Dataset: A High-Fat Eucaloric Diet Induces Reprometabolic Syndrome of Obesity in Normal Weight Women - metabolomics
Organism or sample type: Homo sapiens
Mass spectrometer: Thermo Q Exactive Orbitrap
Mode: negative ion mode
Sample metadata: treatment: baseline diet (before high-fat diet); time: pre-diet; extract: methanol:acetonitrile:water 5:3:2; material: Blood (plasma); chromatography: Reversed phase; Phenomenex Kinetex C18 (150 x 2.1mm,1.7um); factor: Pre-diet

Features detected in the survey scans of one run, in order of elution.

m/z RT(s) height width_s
376.297 232 5.4e4 7
224.094 232 5.2e4 13
227.105 232 5.0e4 12
134.054 232 4.7e4 14
171.077 232 4.5e4 21
170.072 232 4.2e4 16
284.268 232 3.4e4 1
110.071 233 1.0e5 9
232.869 233 1.0e5 7
156.998 233 7.0e4 27
157.086 233 6.6e4 16
106.043 233 6.4e4 5
325.913 233 6.0e4 9
289.897 233 4.3e4 17
175.098 233 4.0e4 11
213.935 233 3.4e4 3
608.320 233 7.1e4 6
116.071 233 6.8e4 5
108.044 233 5.9e4 27
235.979 233 5.4e4 9
257.847 233 4.3e4 4
207.942 233 1.8e5 16
219.851 233 1.3e5 14
233.867 233 7.5e4 8
104.034 233 6.8e4 5
149.082 233 6.2e4 15
164.065 233 4.8e4 18
240.982 233 4.5e4 5
178.965 233 3.8e4 12
140.939 233 3.6e4 6
162.066 234 3.6e5 22
135.055 234 2.6e5 22
375.294 234 2.0e5 7
111.055 234 1.6e5 27
115.029 234 1.4e5 18
130.086 234 1.2e5 6
122.071 234 1.0e5 12
172.051 234 7.6e4 7
129.045 234 7.4e4 11
158.054 234 7.0e4 6
125.071 234 6.4e4 23
230.105 234 6.3e4 12
197.083 234 5.7e4 12
242.080 234 5.3e4 6
243.100 234 5.2e4 13
187.073 234 4.9e4 5
218.104 234 4.8e4 15
179.093 234 4.7e4 15
181.051 234 4.4e4 3
290.964 234 3.8e4 4
226.073 234 3.8e4 6
112.998 234 3.8e4 2
160.087 234 3.6e4 5
177.967 234 2.9e5 15
90.008 234 1.6e5 9
174.933 234 1.2e5 14
228.064 234 8.8e4 3
211.919 234 6.7e4 23
139.061 234 5.4e4 23
168.042 234 4.4e4 2
123.038 234 3.9e4 8
207.105 234 3.6e4 3
236.971 234 3.1e5 12
206.944 234 2.3e5 16
81.044 234 2.0e5 14
100.003 234 1.9e5 8
222.955 234 1.9e5 12
94.040 234 1.2e5 14
208.940 234 8.6e4 16
126.066 234 8.1e4 21
94.003 234 7.0e4 12
149.054 234 6.0e4 23
96.044 234 6.0e4 7
542.337 234 5.8e4 8
153.066 234 5.7e4 27
113.071 234 5.6e4 6
229.084 234 5.0e4 20
199.073 234 5.0e4 12
148.070 234 4.0e4 6
244.925 235 7.2e4 14
84.021 235 4.8e4 28
300.912 235 4.7e4 3
162.930 235 4.1e4 4
198.897 235 2.6e5 3
232.925 235 2.3e5 12
274.879 235 9.7e4 3
292.946 235 6.2e4 8
117.931 235 5.0e4 13
352.857 235 4.4e4 2
118.923 235 4.1e5 6
197.901 235 1.7e5 3
98.971 235 9.1e4 5
238.969 235 4.9e4 12
151.070 235 4.7e4 21
144.976 235 4.5e4 2
233.924 235 3.9e4 10
77.013 235 3.7e4 21
96.019 235 3.6e4 4
146.994 235 3.2e4 2
220.960 236 3.9e5 16
